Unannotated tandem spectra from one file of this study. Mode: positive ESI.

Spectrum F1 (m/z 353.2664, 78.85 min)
57.032/96 69.069/72 85.047/81 95.084/135
109.101/67 170.997/98 227.070/66 227.102/68
233.079/110 246.860/69 255.821/56 261.163/74
263.899/93 274.880/79 279.854/114 280.219/59
289.160/104 291.217/55 293.280/82 307.166/64
330.110/65 353.264/999

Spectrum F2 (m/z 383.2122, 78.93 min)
109.981/134 113.975/163 127.991/141 140.028/90
141.971/683 154.045/98 155.987/681 168.060/97
170.002/999 184.018/727 198.034/659 212.050/825
226.065/576 239.073/122 240.080/451 253.087/168
254.096/268 267.104/124 268.111/173 281.120/265
310.160/136 311.165/160

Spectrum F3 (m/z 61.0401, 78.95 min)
44.014/999 44.050/72 44.979/60

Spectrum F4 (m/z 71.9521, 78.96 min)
41.039/48 42.034/87 44.050/861 53.939/64
55.037/40 55.934/51 55.957/154 71.952/999

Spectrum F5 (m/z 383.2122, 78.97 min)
113.973/123 123.996/66 127.979/111 127.990/109
140.028/75 141.971/604 142.007/139 155.986/788
170.002/999 184.018/599 198.033/639 212.049/669
226.065/536 239.073/99 240.081/395 253.088/160
254.096/273 267.103/234 268.111/184 281.120/163
296.197/66 311.167/96

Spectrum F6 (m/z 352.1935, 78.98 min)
279.216/301 307.134/191 309.151/517 311.167/999
312.169/47

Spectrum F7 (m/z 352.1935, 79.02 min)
279.216/356 307.135/195 309.151/524 311.166/999
312.168/43

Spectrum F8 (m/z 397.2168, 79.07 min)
100.957/100 114.985/50 129.000/55 155.015/46
157.031/55 158.975/142 160.990/267 169.032/60
171.048/45 172.991/390 175.006/307 187.006/178
189.022/59 197.062/76 201.022/76 211.079/95
215.038/70 231.069/49 245.083/65 257.084/57
259.098/45 315.162/999

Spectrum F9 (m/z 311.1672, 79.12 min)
69.071/113 96.973/100 109.102/105 126.985/133
151.021/159 154.978/103 165.036/138 199.039/106
207.082/104 209.115/110 239.075/152 241.087/120
251.072/181 253.090/99 267.099/153 279.216/176
281.121/158 305.120/89 306.122/94 307.135/868
309.151/999 311.166/571

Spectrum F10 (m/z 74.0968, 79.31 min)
44.050/165 45.058/87 46.066/999 74.096/116

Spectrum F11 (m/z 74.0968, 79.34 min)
44.050/200 45.057/68 46.066/999 74.096/131

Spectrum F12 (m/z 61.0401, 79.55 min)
44.014/999 44.050/41 61.039/42

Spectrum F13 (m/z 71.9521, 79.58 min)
41.038/72 42.034/76 44.050/999 55.934/64
55.957/93 57.057/58 71.952/835

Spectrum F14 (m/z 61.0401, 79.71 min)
44.014/999

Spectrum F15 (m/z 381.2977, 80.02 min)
155.017/154 156.980/237 170.995/711 171.998/229
172.990/533 185.010/533 186.014/371 187.005/438
199.025/172 201.023/279 209.066/154 209.082/165
214.043/165 242.075/170 284.122/161 321.209/440
337.143/161 338.168/299 339.166/169 340.182/356
341.178/231 381.296/999

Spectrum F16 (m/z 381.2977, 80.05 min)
156.979/373 157.984/210 158.975/269 170.995/739
171.999/300 172.990/999 183.046/207 185.011/599
186.014/460 187.005/589 199.026/277 201.021/438
215.037/175 227.056/161 243.068/231 321.209/914
337.148/158 338.171/271 339.171/161 340.183/334
341.182/392 381.297/569

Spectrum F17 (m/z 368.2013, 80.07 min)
113.976/115 141.971/568 155.987/866 170.002/624
184.019/328 196.017/107 198.033/133 210.034/149
220.054/109 224.049/119 237.057/267 238.065/505
239.072/113 250.065/118 251.072/999 252.080/685
265.088/339 266.096/144 279.105/241 322.214/328
334.159/205 336.173/166

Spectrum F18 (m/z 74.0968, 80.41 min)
44.050/284 45.057/50 46.066/999 56.935/53
74.097/252

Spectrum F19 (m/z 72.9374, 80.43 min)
44.050/152 45.035/123 55.935/578 72.937/999

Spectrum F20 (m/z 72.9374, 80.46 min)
43.018/93 44.050/44 45.034/114 55.935/999
72.937/944

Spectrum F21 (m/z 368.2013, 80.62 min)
141.970/517 155.986/999 170.002/531 184.019/230
198.032/240 212.051/287 224.048/174 226.066/156
238.066/231 251.072/508 252.080/662 253.089/155
264.080/164 265.088/912 266.094/315 279.104/395
280.110/182 293.119/296 307.134/346 322.212/281
334.157/370 336.174/252

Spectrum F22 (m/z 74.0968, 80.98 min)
44.050/337 45.058/96 46.066/999 57.935/67
74.096/163

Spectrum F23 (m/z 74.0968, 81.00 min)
44.050/215 46.066/999 74.097/267

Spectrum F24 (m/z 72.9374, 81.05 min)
43.018/49 44.050/41 45.034/122 55.935/780
56.964/35 72.937/999

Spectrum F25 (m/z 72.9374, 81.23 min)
43.018/42 43.035/56 44.050/204 45.034/98
45.053/63 55.054/51 55.934/918 72.937/999

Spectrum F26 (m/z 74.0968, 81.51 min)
44.050/331 46.065/999 74.096/151

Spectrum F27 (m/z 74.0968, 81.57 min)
44.050/332 45.058/104 46.066/999 74.097/180

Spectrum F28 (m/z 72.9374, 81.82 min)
41.039/33 43.017/65 44.050/120 45.034/211
55.935/705 72.937/999

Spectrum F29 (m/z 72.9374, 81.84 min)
44.049/50 45.034/190 46.066/40 55.054/48
55.935/772 56.049/37 72.937/999

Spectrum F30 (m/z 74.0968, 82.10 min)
44.050/282 45.058/64 46.066/999 74.097/304

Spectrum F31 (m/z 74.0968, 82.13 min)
44.050/290 45.058/77 46.066/999 74.097/145

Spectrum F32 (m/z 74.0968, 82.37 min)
44.050/386 46.066/999 74.097/187

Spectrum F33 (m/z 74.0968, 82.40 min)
44.050/346 45.058/99 46.066/999 57.935/51
74.097/239

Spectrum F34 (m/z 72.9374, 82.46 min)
44.051/23 45.034/115 45.053/24 55.935/529
72.937/999

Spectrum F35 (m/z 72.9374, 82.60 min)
41.039/62 44.051/40 45.034/116 55.935/834
72.937/999

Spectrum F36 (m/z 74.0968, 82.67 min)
44.050/273 46.066/999 74.097/329

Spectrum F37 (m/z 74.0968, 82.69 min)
44.050/449 45.057/77 46.066/999 74.097/212

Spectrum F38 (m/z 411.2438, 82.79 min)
109.981/88 113.975/117 127.989/167 141.971/547
155.987/673 170.002/999 184.018/679 198.033/708
212.049/988 226.064/768 239.072/103 240.080/905
253.089/95 254.096/544 267.104/144 268.112/288
281.121/186 282.127/312 309.152/127 324.226/103
338.198/142 339.198/186

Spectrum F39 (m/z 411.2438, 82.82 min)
141.971/541 142.007/100 155.986/664 170.002/999
184.017/590 198.034/739 212.049/869 226.065/761
239.073/83 240.080/664 253.087/108 254.096/444
267.104/185 268.112/283 281.119/205 282.127/126
295.135/122 309.151/96 324.230/97 336.175/99
338.194/80 339.197/167

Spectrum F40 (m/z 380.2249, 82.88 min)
307.247/334 335.166/115 337.182/373 339.198/999
340.199/65

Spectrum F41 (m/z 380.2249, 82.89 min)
307.249/260 335.166/134 337.183/335 339.197/999
340.199/60

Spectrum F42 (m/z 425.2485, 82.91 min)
141.000/65 157.031/60 158.975/98 160.991/217
169.032/71 171.047/58 172.990/184 175.006/210
183.050/78 187.007/182 189.021/83 197.064/84
201.022/76 215.035/67 229.056/52 231.070/59
243.065/51 245.085/96 271.097/54 342.201/43
343.193/999 344.197/94

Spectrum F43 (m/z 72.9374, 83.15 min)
43.018/38 44.050/41 45.034/139 45.047/30
55.935/723 72.937/999

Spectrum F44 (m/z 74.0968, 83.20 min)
44.050/238 45.058/102 46.066/999 74.097/169

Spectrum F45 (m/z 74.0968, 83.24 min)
44.050/371 45.058/64 46.066/999 74.097/159

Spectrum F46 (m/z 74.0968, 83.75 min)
44.050/241 45.057/48 46.066/999 74.097/264

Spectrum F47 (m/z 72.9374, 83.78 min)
43.018/39 43.035/42 44.050/55 45.034/202
55.935/807 72.937/999

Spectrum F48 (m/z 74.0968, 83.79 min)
42.034/58 44.050/360 45.058/68 46.066/999
56.935/45 74.097/259

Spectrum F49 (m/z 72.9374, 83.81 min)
43.038/28 44.050/89 45.034/135 55.054/29
55.935/617 72.937/999

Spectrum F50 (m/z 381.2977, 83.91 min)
58.960/44 69.069/51 73.040/149 96.936/48
100.112/62 109.101/46 112.988/38 149.131/48
163.142/40 169.875/59 185.010/33 195.062/76
221.059/31 246.864/64 247.905/31 249.150/36
255.205/50 288.867/55 315.768/33 340.201/57
363.231/38 381.297/999

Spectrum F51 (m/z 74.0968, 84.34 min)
44.050/162 45.058/49 46.065/999 74.097/188

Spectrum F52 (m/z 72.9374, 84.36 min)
43.019/66 45.034/131 55.935/999 72.937/685

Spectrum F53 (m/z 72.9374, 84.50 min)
44.050/158 45.034/236 55.935/790 72.937/999

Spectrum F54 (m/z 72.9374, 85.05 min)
43.018/110 44.050/53 45.034/178 55.935/740
56.935/32 72.937/999

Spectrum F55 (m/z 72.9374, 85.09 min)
44.050/126 45.034/183 55.935/999 72.937/759

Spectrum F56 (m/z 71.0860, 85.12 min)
40.969/164 41.039/999 53.938/213 55.055/279

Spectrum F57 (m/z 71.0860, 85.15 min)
40.971/538 41.040/552 43.055/243 53.939/999
55.056/135 55.934/135

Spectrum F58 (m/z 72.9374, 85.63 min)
41.039/90 44.050/91 45.034/135 45.054/83
55.935/959 72.937/999

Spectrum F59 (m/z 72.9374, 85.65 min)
43.018/143 44.050/81 45.034/117 55.935/859
72.937/999

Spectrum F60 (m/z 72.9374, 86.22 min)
44.050/111 44.998/44 45.034/122 45.051/44
55.935/873 72.937/999

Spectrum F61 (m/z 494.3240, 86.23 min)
57.070/51 253.042/80 309.105/288 365.167/999
366.170/71 421.230/415 477.292/84

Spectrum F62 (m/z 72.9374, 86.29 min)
41.039/44 44.050/62 45.034/154 45.053/23
55.935/516 72.937/999

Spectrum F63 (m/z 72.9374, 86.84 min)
41.038/32 43.018/46 44.050/74 45.034/163
55.935/741 72.937/999

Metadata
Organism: Homo sapiens
Instrument: 6545 Q-TOF LC/MS
Study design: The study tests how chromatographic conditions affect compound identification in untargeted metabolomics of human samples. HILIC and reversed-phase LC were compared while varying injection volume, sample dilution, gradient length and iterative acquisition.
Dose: 05 uL injection
Title: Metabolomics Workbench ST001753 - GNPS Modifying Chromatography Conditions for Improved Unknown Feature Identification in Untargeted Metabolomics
